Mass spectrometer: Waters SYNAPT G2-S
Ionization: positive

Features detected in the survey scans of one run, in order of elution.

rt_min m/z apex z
0.60 261.131 3.1e4 -
0.60 283.176 2.3e4 -
0.60 305.158 1.7e4 -
0.60 277.106 1.2e4 -
0.60 321.132 9.1e3 -
0.91 848.517 1.3e4 -
0.91 804.490 9.4e3 -
0.91 892.542 9.1e3 -
1.39 284.332 1.4e4 -
9.87 640.587 1.1e4 1
10.73 610.184 1.2e4 1
11.90 702.413 1.4e4 -
12.13 495.266 1.5e4 1
13.45 669.621 1.9e4 1
13.50 667.478 3.3e4 2
13.50 645.465 3.3e4 2
13.50 689.491 3.2e4 2
13.50 623.452 3.1e4 2
13.50 559.516 2.7e4 1
13.50 711.504 2.4e4 2
13.50 733.518 1.9e4 2
13.50 755.534 1.6e4 2
13.50 538.537 1.2e4 -
13.50 777.548 8.8e3 2
13.58 684.202 8.8e4 1
13.58 601.438 3.0e4 2
13.58 791.559 2.3e4 2
13.58 579.426 2.2e4 2
13.58 557.413 1.6e4 2
13.58 813.572 1.3e4 2
13.58 312.362 1.2e4 -
13.58 535.399 1.1e4 2
13.63 659.480 1.0e5 2
13.63 681.494 9.7e4 2
13.63 637.467 9.7e4 2
13.63 615.454 8.8e4 2
13.63 703.507 8.2e4 2
13.63 725.520 6.8e4 2
13.63 593.441 6.3e4 2
13.63 747.533 4.7e4 2
13.63 694.632 4.3e4 1
13.63 769.545 3.0e4 2
13.63 1124.823 2.0e4 1
13.63 1168.849 1.9e4 1
13.63 430.389 1.5e4 -
13.63 388.394 9.8e3 -
13.63 629.457 9.3e3 -
13.63 835.584 9.3e3 2
13.68 571.429 5.0e4 2
13.68 549.414 3.7e4 2
13.68 1080.796 2.2e4 1
13.68 1036.771 2.1e4 1
13.68 992.744 2.1e4 1
13.68 527.401 2.0e4 2
13.68 505.388 1.3e4 -
13.68 562.915 9.6e3 2
13.68 540.903 9.3e3 2
13.68 518.889 9.3e3 2
13.73 413.266 2.3e5 1
13.73 429.240 6.6e4 1
13.73 149.023 3.6e4 -
13.73 948.718 2.0e4 1
13.73 904.692 1.9e4 -
13.73 860.666 1.7e4 1
13.73 816.639 1.5e4 1
13.73 284.295 1.3e4 -
13.73 772.612 1.3e4 1
13.73 391.285 1.1e4 -
13.73 113.132 9.8e3 -
13.78 419.315 2.0e4 1
13.78 563.464 1.8e4 1
13.78 393.299 1.5e4 -
13.78 368.425 1.2e4 -
13.78 728.588 1.1e4 1
13.83 457.272 6.2e4 1
13.83 217.018 4.8e4 -
13.83 127.148 2.0e4 -
13.83 275.164 1.4e4 1
13.83 682.633 9.5e3 -
13.83 587.464 8.9e3 -
13.88 441.297 1.7e5 1
13.88 298.347 1.2e4 -
13.88 551.669 1.2e4 -
13.88 511.243 9.6e3 -
13.93 550.628 5.1e6 1
13.93 338.341 5.7e5 1
13.93 321.316 3.9e4 1
13.93 455.312 3.8e4 1
13.93 589.480 3.5e4 1
13.93 739.567 1.7e4 1
13.93 605.458 1.7e4 1
13.93 675.515 1.5e4 1
13.93 471.287 1.5e4 1
13.93 551.599 1.4e4 -
13.93 312.326 1.4e4 -
13.93 691.494 1.3e4 1
13.93 670.560 9.9e3 -
13.93 551.552 9.2e3 -
13.93 303.304 9.1e3 -
13.98 469.328 2.6e4 1
13.98 485.302 1.1e4 -
14.06 615.495 2.6e4 1
14.06 560.506 2.0e4 -
14.06 538.522 1.8e4 -
14.06 631.471 1.7e4 1
14.06 665.531 1.5e4 1
14.06 576.475 1.1e4 -
14.06 254.248 9.4e3 -
14.06 561.497 8.6e3 -
14.06 701.531 8.5e3 1
14.11 641.510 3.5e4 1
14.11 601.518 3.1e4 1
14.11 657.485 2.6e4 1
14.11 576.502 1.1e4 -
14.11 366.373 1.1e4 -
14.11 717.508 9.4e3 1
14.16 685.434 3.8e4 1
14.16 666.638 2.1e4 -
14.16 577.481 1.7e4 1
14.16 494.565 1.6e4 1
14.16 536.612 1.5e4 -
14.16 621.441 9.1e3 -
14.21 696.649 9.5e4 1
14.21 701.408 3.1e4 -
14.21 311.295 2.4e4 1
14.21 689.531 1.7e4 1
14.26 767.599 5.0e4 1
14.26 783.572 2.2e4 1
14.26 603.496 1.7e4 -
14.26 564.506 9.1e3 -
14.31 565.566 2.8e5 1
14.31 758.221 2.4e5 1
14.31 587.548 1.5e5 1
14.31 603.521 4.2e4 1
14.31 666.602 2.9e4 1
14.31 640.586 1.7e4 1
14.31 281.295 1.5e4 -
14.31 619.471 9.8e3 -
14.31 569.434 9.6e3 -
14.36 692.617 2.2e4 1
14.36 715.546 1.1e4 1
14.36 731.523 1.0e4 1
14.42 522.597 2.0e5 1
14.42 551.328 5.3e4 1
14.42 668.618 4.5e4 -
14.42 607.390 3.8e4 1
14.42 309.279 1.8e4 -
14.42 441.321 1.3e4 -
14.42 561.449 1.1e4 1
14.42 841.638 1.0e4 1
14.42 427.304 9.5e3 -
14.42 589.518 8.4e3 -
14.47 537.534 3.5e4 1
14.47 411.397 1.6e4 -
14.47 610.183 1.5e4 1
14.47 411.310 1.3e4 -
14.47 548.612 1.3e4 1
14.47 684.571 1.2e4 1
14.54 663.453 2.8e5 1
14.54 578.660 1.2e5 1
14.54 495.266 7.4e4 1
14.54 591.495 4.0e4 1
14.54 731.491 2.8e4 1
14.54 607.466 1.8e4 1
14.54 439.203 9.0e3 -
14.54 285.243 9.0e3 -
14.59 603.534 2.5e5 1
14.59 643.527 1.8e5 1
14.59 339.289 1.2e5 1
14.59 659.495 1.0e5 1
14.59 577.518 6.7e4 1
14.59 313.274 6.2e4 -
14.59 617.511 5.0e4 1
14.59 703.546 2.7e4 1
14.59 425.326 2.7e4 -
14.59 698.592 2.3e4 1
14.59 633.490 2.2e4 -
14.59 469.350 1.1e4 -
14.59 769.602 9.2e3 -
14.59 943.699 8.9e3 -
14.65 283.263 3.5e4 1
14.65 653.570 1.6e4 -
14.65 579.580 1.1e4 -
14.65 729.564 1.1e4 1
14.65 745.539 1.0e4 1
14.65 724.607 8.5e3 -
14.70 693.563 4.2e4 1
14.70 709.536 2.3e4 1
14.70 575.466 8.4e3 -
14.75 282.280 9.1e4 1
14.75 624.627 6.2e4 1
14.75 604.506 2.5e4 -
14.75 605.512 2.2e4 1
14.75 567.557 2.1e4 -
14.75 589.533 1.9e4 -
14.75 300.289 1.6e4 -
14.75 712.606 1.5e4 1
14.75 483.368 1.3e4 -
14.75 734.535 1.1e4 1
14.75 455.337 9.9e3 -
